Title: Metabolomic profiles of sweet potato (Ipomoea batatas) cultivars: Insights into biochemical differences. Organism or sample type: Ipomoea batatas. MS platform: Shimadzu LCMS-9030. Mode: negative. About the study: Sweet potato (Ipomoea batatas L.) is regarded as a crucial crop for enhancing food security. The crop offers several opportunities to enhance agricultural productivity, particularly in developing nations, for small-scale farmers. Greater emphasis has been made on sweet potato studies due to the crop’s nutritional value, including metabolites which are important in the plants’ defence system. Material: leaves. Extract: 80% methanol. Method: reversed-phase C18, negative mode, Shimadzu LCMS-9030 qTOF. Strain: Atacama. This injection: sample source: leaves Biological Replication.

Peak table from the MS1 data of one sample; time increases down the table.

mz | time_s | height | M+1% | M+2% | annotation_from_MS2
311.169 | 401 | 1.6e4 | 25 | - | C17H27O3S-
520.269 | 402 | 2.5e4 | - | - | C24H43NO9P-
595.290 | 402 | 3.6e5 | 30 | 7 |
663.278 | 402 | 1.4e4 | 36 | - |
521.273 | 403 | 7.0e3 | - | - |
529.303 | 403 | 3.7e4 | 30 | 7 | C27H45O10-
579.156 | 405 | 8.9e3 | - | - |
595.169 | 405 | 6.1e3 | - | - |
689.353 | 405 | 1.2e4 | 41 | 42 |
653.377 | 405 | 4.3e3 | - | - |
699.383 | 405 | 3.7e4 | 36 | - |
579.189 | 406 | 6.3e3 | - | - |
647.273 | 406 | 1.1e4 | - | - |
579.144 | 407 | 4.8e3 | - | - |
661.278 | 408 | 4.9e3 | - | - |
476.279 | 409 | 1.5e5 | 26 | 5 | LPE 18:2, C23H44NO7P [M-H]-
544.267 | 409 | 7.0e3 | 30 | - |
551.300 | 409 | 5.7e4 | 32 | 37 |
561.329 | 409 | 1.4e5 | 34 | 9 |
515.323 | 409 | 4.3e3 | 28 | - |
504.311 | 410 | 7.5e3 | - | - |
293.179 | 410 | 4.4e3 | - | - |
507.274 | 410 | 1.4e4 | 27 | 8 |
961.568 | 410 | 9.0e3 | 63 | 26 |
513.225 | 411 | 2.2e4 | 25 | - | C23H39NaO9P-
913.464 | 412 | 1.3e4 | 54 | - |
963.526 | 412 | 5.3e3 | 42 | 13 |
445.237 | 412 | 6.6e5 | 40 | 7 | C22H38O7P-
445.730 | 412 | 5.9e3 | - | - |
481.258 | 412 | 3.2e5 | 24 | - |
949.486 | 412 | 8.7e3 | 51 | 21 |
891.482 | 412 | 2.7e4 | 48 | - |
543.214 | 412 | 7.1e3 | - | - |
927.503 | 412 | 5.1e3 | 51 | 15 |
445.786 | 412 | 4.3e3 | - | - |
922.525 | 412 | 4.3e3 | 53 | - |
277.218 | 413 | 1.1e4 | - | - |
445.835 | 413 | 4.3e3 | 66 | - |
445.512 | 413 | 4.8e3 | - | - |
277.154 | 413 | 2.0e4 | - | - |
445.681 | 413 | 5.3e3 | - | - |
546.165 | 413 | 8.9e3 | - | - |
564.137 | 413 | 7.8e3 | - | - |
606.079 | 414 | 6.2e3 | - | - |
608.077 | 414 | 6.1e3 | 29 | 37 |
555.286 | 414 | 3.7e5 | 28 | 11 |
505.304 | 414 | 1.2e4 | - | - |
623.274 | 415 | 7.1e3 | - | - | C26H48NaO13S-
556.153 | 415 | 4.2e3 | - | - |
964.571 | 415 | 8.9e3 | 55 | 18 |
558.289 | 415 | 8.8e3 | - | - |
448.246 | 415 | 6.4e3 | - | - |
571.290 | 416 | 2.6e4 | 28 | 10 | LPI 16:0, C25H49O12P [M-H]-
725.399 | 416 | 8.0e3 | 36 | 15 |
545.163 | 416 | 2.4e4 | - | - |
915.502 | 417 | 5.7e3 | - | - |
879.482 | 418 | 1.6e4 | 46 | 15 |
433.237 | 418 | 1.5e5 | 24 | - |
435.243 | 419 | 6.7e3 | - | - |
501.225 | 419 | 5.5e3 | 27 | - |
326.188 | 419 | 4.2e3 | - | - |
408.225 | 420 | 8.3e3 | - | - |
555.150 | 420 | 6.3e3 | - | - |
555.161 | 422 | 6.1e3 | - | - |
549.246 | 423 | 1.1e4 | 27 | - |
452.279 | 423 | 8.1e3 | - | - | C21H43NO7P-
325.185 | 423 | 1.9e4 | - | - |
555.174 | 424 | 4.5e3 | - | - |
565.336 | 424 | 7.6e3 | - | - |
407.221 | 425 | 3.7e4 | - | - |
564.332 | 425 | 2.4e4 | - | - | LPC 18:2, C26H50NO7P [M+HCOO]-
483.274 | 426 | 1.7e5 | 23 | 5 |
583.198 | 426 | 4.5e3 | - | - |
649.289 | 426 | 7.4e3 | - | - |
551.261 | 426 | 6.8e3 | 32 | - |
581.302 | 427 | 2.2e5 | 30 | 12 |
597.306 | 427 | 2.1e4 | 30 | - | LPI 18:1, C27H51O12P [M-H]-
537.329 | 428 | 8.4e3 | 33 | 8 |
409.237 | 430 | 2.5e4 | 22 | - |
547.306 | 430 | 5.4e4 | 30 | 7 |
563.345 | 430 | 4.8e3 | - | - |
545.183 | 433 | 4.2e3 | - | - |
448.691 | 433 | 4.1e3 | 53 | - |
478.295 | 433 | 9.5e3 | 33 | 9 | C23H45NO7P-
447.594 | 433 | 6.7e3 | - | - |
447.253 | 433 | 7.4e5 | - | - |
448.256 | 433 | 3.8e5 | 18 | 2 |
279.169 | 433 | 3.4e4 | - | - |
447.628 | 433 | 8.5e3 | 67 | - |
447.525 | 433 | 7.5e3 | - | - |
447.823 | 433 | 6.9e3 | - | - |
919.502 | 433 | 4.3e3 | - | - |
895.514 | 434 | 6.1e4 | 48 | 14 |
545.230 | 434 | 1.1e4 | - | - |
279.233 | 434 | 1.6e4 | 23 | - |
447.621 | 434 | 5.2e3 | - | - |
448.717 | 434 | 4.4e3 | 60 | - |
448.793 | 434 | 4.2e3 | - | - |
917.496 | 434 | 2.5e4 | - | - |
447.801 | 434 | 7.7e3 | - | - |
